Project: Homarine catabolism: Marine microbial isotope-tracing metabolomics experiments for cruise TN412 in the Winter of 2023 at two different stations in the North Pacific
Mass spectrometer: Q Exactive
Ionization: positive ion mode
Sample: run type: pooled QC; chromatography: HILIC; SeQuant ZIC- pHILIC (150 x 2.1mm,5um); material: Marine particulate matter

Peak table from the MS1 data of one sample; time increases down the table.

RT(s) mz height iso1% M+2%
137 292.176 3.1e5 - -
137 89.060 2.8e5 - -
137 229.107 2.6e5 - -
137 196.155 2.3e5 - -
137 132.102 1.4e5 - -
137 211.097 1.1e5 - -
137 396.275 1.0e5 - -
137 120.081 9.3e4 - -
137 295.165 8.6e4 - -
137 217.155 7.9e4 - -
137 116.071 7.6e4 - -
137 169.086 7.3e4 - -
137 216.159 7.2e4 - -
137 269.100 7.1e4 - -
137 138.066 6.7e4 - -
137 222.124 6.6e4 - -
137 229.155 6.5e4 - -
137 368.243 5.8e4 - -
137 232.154 5.5e4 - -
137 183.102 5.4e4 - -
137 410.202 5.2e4 - -
137 243.087 4.9e4 - -
137 365.196 4.6e4 - -
137 207.102 4.2e4 - -
137 123.081 4.1e4 - -
137 315.301 3.9e4 - -
137 245.150 3.8e4 - -
137 384.223 3.7e4 - -
137 329.150 3.5e4 - -
137 141.091 3.3e4 - -
137 320.171 3.2e4 - -
137 288.144 3.1e4 - -
137 112.051 3.1e4 - -
138 312.165 1.6e5 - -
138 433.259 1.4e5 - -
138 237.123 1.1e5 - -
138 450.285 1.1e5 - -
138 261.121 1.0e5 - -
138 455.241 9.1e4 - -
138 478.317 9.1e4 - -
138 178.086 8.8e4 - -
138 426.198 7.5e4 - -
138 264.144 7.1e4 - -
138 225.134 6.6e4 - -
138 210.113 5.9e4 - -
138 166.086 5.8e4 - -
138 358.208 5.7e4 - -
138 204.123 5.7e4 - -
138 326.181 4.6e4 - -
138 211.144 4.5e4 - -
138 188.128 4.3e4 - -
138 186.113 4.2e4 - -
138 163.075 3.9e4 - -
138 256.166 3.9e4 - -
138 201.113 3.8e4 - -
138 227.139 3.7e4 - -
138 137.071 3.6e4 - -
138 105.044 3.6e4 - -
138 156.102 3.4e4 - -
138 149.060 3.3e4 - -
139 88.076 3.4e5 - -
139 174.113 1.2e5 - -
139 192.123 1.1e5 - -
139 298.150 9.9e4 - -
139 203.139 8.0e4 - -
139 281.123 4.8e4 - -
139 154.086 4.1e4 - -
139 120.972 4.0e4 - -
139 195.088 3.7e4 - -
140 235.118 1.6e5 - -
140 252.144 1.6e5 - -
140 62.061 8.4e4 - -
140 228.123 5.6e4 - -
140 436.342 3.3e4 - -
140 184.133 3.3e4 - -
140 100.040 3.2e4 - -
140 128.071 3.2e4 - -
141 280.176 2.3e5 12 -
141 173.081 1.9e5 - -
141 142.086 1.6e5 - -
141 257.100 1.2e5 - -
141 402.212 5.7e4 - -
141 111.045 4.6e4 - -
141 155.070 4.3e4 - -
142 125.071 2.0e5 - -
142 225.207 1.3e5 - -
142 298.097 8.2e4 - -
142 186.944 6.6e4 - -
142 716.830 4.2e4 - -
142 139.087 3.9e4 - -
142 202.108 3.7e4 - -
142 105.045 3.4e4 - -
142 88.051 3.3e4 - -
143 94.046 1.2e5 - -
143 139.018 5.5e4 - -
143 157.097 4.3e4 - -
143 226.937 3.4e4 - -
143 124.041 3.2e4 - -
144 112.051 5.2e4 - -
144 125.038 3.6e4 - -
144 314.181 3.6e4 - -
144 676.812 3.1e4 - -
145 312.202 6.5e4 - -
145 97.992 6.0e4 - -
145 141.051 4.9e4 - -
145 152.047 3.8e4 - -
145 800.811 3.6e4 - -
145 186.124 3.2e4 - -
146 99.045 9.1e4 - -
146 111.067 4.3e4 - -
146 102.128 3.2e4 - -
147 114.128 4.6e4 - -
147 486.839 4.1e4 - -
148 249.133 1.7e5 14 -
151 137.082 1.7e5 - -
151 109.076 6.7e4 - -
151 154.098 5.4e4 - -
151 108.056 5.1e4 - -
152 105.045 3.8e4 - -
153 89.072 1.2e5 - -
153 112.051 6.0e4 - -
154 79.022 1.4e5 - -
155 131.118 3.9e4 - -
156 85.077 2.7e5 - -
156 153.139 4.3e4 - -
157 112.051 5.7e4 - -
158 318.028 3.5e4 - -
159 122.007 4.7e4 - -
160 175.097 3.9e4 - -
160 253.924 3.7e4 - -
161 800.812 4.4e4 - -
164 105.045 4.3e4 - -
164 158.081 3.4e4 - -
166 260.113 5.8e4 - -
166 112.051 5.2e4 - -
167 233.112 3.2e4 - -
167 96.081 8.8e4 - -
167 124.097 3.5e4 - -
172 97.040 1.0e5 - -
172 171.138 4.0e4 - -
172 159.113 3.6e4 - -
172 118.123 3.1e4 - -
173 340.268 4.6e4 - -
177 105.045 4.1e4 - -
177 96.056 3.8e4 - -
178 70.066 8.4e4 - -
178 112.062 6.6e4 - -
178 73.077 2.1e5 - -
178 112.087 1.8e5 - -
178 212.074 7.2e4 - -
179 239.149 3.3e4 - -
180 69.045 1.0e5 - -
181 109.102 3.7e4 - -
182 340.349 3.2e4 - -
182 105.045 3.2e4 - -
183 84.081 3.5e4 - -
184 112.076 6.9e4 - -
186 112.051 4.7e4 - -
186 105.045 4.0e4 - -
187 353.936 8.1e4 - -
187 199.181 3.8e4 - -
188 131.090 1.4e5 - -
189 112.025 3.4e4 - -
189 166.061 3.2e4 - -
190 230.248 1.5e5 - -
190 141.114 3.3e4 - -
191 103.087 1.6e5 - -
191 181.107 7.1e4 - -
194 112.076 9.0e4 - -
194 188.128 4.2e4 - -
194 150.027 3.5e4 - -
196 140.082 1.8e5 - -
196 217.107 1.6e5 - -
196 128.082 7.5e4 - -
196 126.066 6.7e4 - -
196 105.045 5.0e4 - -
196 280.176 4.4e4 - -
196 106.066 4.2e4 - -
196 91.051 3.5e4 - -
196 157.097 3.5e4 - -
196 195.088 3.4e4 - -
196 168.113 3.4e4 - -
196 72.045 3.1e4 - -
197 173.081 6.0e4 - -
197 112.200 3.9e4 - -
198 154.098 6.5e4 - -
199 473.198 1.7e5 - -
199 112.051 4.9e4 - -
199 716.830 4.2e4 - -
199 235.118 3.9e4 - -
199 217.089 3.4e4 - -
199 110.061 3.4e4 - -
200 252.145 4.6e4 - -
200 98.061 3.5e4 - -
201 137.082 1.6e5 - -
201 151.097 1.1e5 - -
201 136.087 1.0e5 - -
201 163.098 9.9e4 - -
201 149.082 8.4e4 - -
201 167.093 6.3e4 - -
201 175.098 6.1e4 - -
201 164.093 6.0e4 - -
201 151.087 3.3e4 - -
201 107.061 3.2e4 - -
202 126.092 3.9e4 - -
203 257.152 3.7e4 - -
204 170.118 4.3e4 - -
205 96.081 8.5e4 - -
205 93.041 7.3e4 - -
205 105.045 3.9e4 - -
206 112.175 4.9e4 - -
206 174.113 3.3e4 - -
207 61.040 1.9e5 - -
208 436.343 3.4e4 - -
211 114.113 3.2e4 - -
213 124.087 2.9e5 - -
213 241.004 3.7e4 - -
213 231.251 3.6e4 - -
213 400.916 3.3e4 - -
214 134.081 3.5e5 6 -
214 267.144 2.4e5 13 -
214 116.071 1.3e5 - -
214 99.045 5.5e4 - -
214 112.051 4.4e4 - -
214 384.359 4.0e4 - -
214 114.128 3.5e4 - -
214 225.087 3.3e4 - -
215 125.038 3.2e4 - -
216 95.025 1.1e5 - -
216 289.126 4.2e4 - -
216 233.150 4.1e4 - -
216 171.138 3.8e4 - -
216 156.063 3.8e4 - -
217 106.087 1.5e5 - -
218 105.045 3.7e4 - -
219 312.202 4.5e4 - -
220 85.077 3.3e5 - -
220 112.062 7.4e4 - -
220 119.082 7.3e4 - -
220 285.174 4.9e4 - -
220 120.056 3.6e4 - -
221 249.133 1.1e5 - -
222 112.051 5.3e4 - -
222 112.421 4.8e4 - -
223 88.076 3.3e5 - -
224 248.170 6.2e4 - -
224 158.081 3.5e4 - -
224 716.830 3.4e4 - -
225 212.074 5.2e4 - -
226 140.082 2.5e5 - -
226 87.056 2.2e5 - -
226 89.072 2.2e5 - -
226 102.067 2.2e5 - -
226 137.082 2.0e5 - -
226 103.087 2.0e5 - -
226 113.071 1.9e5 - -
226 128.082 1.6e5 - -
226 151.098 1.4e5 - -
226 117.066 1.4e5 - -
226 114.067 1.1e5 - -
226 139.098 1.1e5 - -
226 127.087 9.8e4 - -
226 149.082 8.3e4 - -
226 138.103 6.1e4 - -
226 160.097 5.2e4 - -
226 91.051 5.1e4 - -
226 179.093 5.0e4 - -
226 69.045 4.6e4 - -
226 141.114 4.0e4 - -
226 84.045 3.2e4 - -
227 77.039 3.6e4 - -
228 203.139 7.2e4 - -
228 112.421 4.4e4 - -
229 93.070 1.9e5 - -
229 235.081 5.3e4 - -
229 178.072 4.7e4 - -
229 97.089 4.6e4 - -
229 128.071 3.9e4 - -
229 369.135 3.6e4 - -
230 222.099 7.1e4 - -
230 105.045 4.0e4 - -
232 474.201 4.6e4 - -
233 253.113 6.8e4 - -
233 171.138 5.1e4 - -
233 124.042 3.2e4 - -
234 112.051 4.3e4 - -
235 136.062 2.1e5 - -
235 246.037 4.5e4 - -
235 217.089 3.3e4 - -
236 122.072 3.4e5 - -
236 73.077 3.3e5 - -
236 137.082 3.1e5 - -
236 101.071 2.3e5 - -
236 136.087 1.9e5 - -
236 149.082 1.3e5 - -
236 138.066 1.2e5 - -
236 109.076 8.5e4 - -
236 111.092 8.4e4 - -
236 143.082 4.4e4 - -
237 140.082 2.5e5 - -
237 151.098 1.9e5 - -
237 154.098 1.4e5 - -
237 126.066 1.3e5 - -
237 166.098 1.2e5 - -
237 108.056 1.0e5 - -
237 152.082 9.0e4 - -
237 117.066 8.7e4 - -
237 128.082 8.0e4 - -
237 156.077 7.9e4 - -
237 100.051 7.1e4 - -
237 139.098 6.9e4 - -
237 195.088 4.5e4 - -
237 145.097 4.0e4 - -
237 236.113 3.9e4 - -
237 230.140 3.5e4 - -
237 125.090 3.4e4 - -
237 105.045 3.4e4 - -
239 172.097 4.6e4 - -
239 168.066 3.3e4 - -
240 75.100 4.8e4 - -
240 72.045 3.7e4 - -
240 108.081 3.5e4 - -
241 132.102 7.2e4 - -
241 155.034 4.1e4 - -
241 355.935 3.9e4 - -
242 632.848 4.6e4 - -
242 105.045 3.5e4 - -
243 112.050 3.5e4 - -
244 112.421 5.5e4 - -
244 114.128 3.5e4 - -
244 310.311 3.2e4 - -
245 189.123 5.8e4 - -
245 155.118 5.6e4 - -
246 113.110 2.4e5 - -
247 96.081 8.4e4 - -
247 216.171 6.0e4 - -
247 242.223 4.7e4 - -
247 239.149 3.4e4 - -
248 202.217 4.6e4 - -
248 217.089 4.2e4 - -
249 161.129 2.0e5 - -
249 91.030 9.9e4 - -
249 159.063 8.3e4 - -
250 118.123 5.2e4 - -
251 136.087 3.0e5 - -
251 151.098 2.9e5 - -
251 140.082 2.4e5 - -
251 163.098 2.1e5 - -
251 154.098 2.0e5 - -
251 179.093 1.8e5 - -
251 111.092 1.8e5 - -
251 165.114 1.7e5 - -
251 164.093 1.5e5 - -
251 109.076 1.4e5 - -
251 126.066 1.4e5 - -
251 149.082 1.4e5 - -
251 138.066 1.3e5 - -
251 152.082 1.3e5 - -
251 128.082 1.2e5 - -
251 148.087 1.1e5 - -
251 108.056 1.1e5 - -
251 114.067 9.6e4 - -
251 139.098 7.9e4 - -
251 176.093 7.7e4 - -
251 153.077 7.6e4 - -
251 93.045 7.2e4 - -
251 234.134 6.5e4 - -
251 96.056 6.3e4 - -
251 105.045 4.0e4 - -
251 141.102 3.8e4 - -
251 257.152 3.2e4 - -
252 139.050 3.2e5 8 -
252 125.090 4.2e4 - -
253 122.043 4.1e4 - -
253 122.097 3.2e4 - -
255 400.916 3.3e4 - -
256 492.324 3.6e4 - -
257 96.089 3.6e5 - -
258 188.128 5.8e4 - -
258 148.087 3.1e4 - -
259 91.042 3.4e4 - -
260 170.118 5.7e4 - -
261 366.373 4.0e4 - -
261 384.403 4.0e4 - -
261 215.088 3.1e4 - -
262 139.050 2.8e5 - -
262 144.138 6.7e4 - -
263 112.051 8.7e4 - -
265 112.175 7.3e4 - -
265 112.421 5.5e4 - -
265 158.154 3.5e4 - -
265 124.112 3.3e4 - -
266 420.146 3.4e4 - -
266 142.123 3.3e4 - -
266 253.924 3.1e4 - -
267 273.095 1.8e5 - -
268 160.097 3.5e4 - -
269 105.045 4.1e4 - -
269 315.301 3.6e4 - -
270 310.310 3.2e4 - -
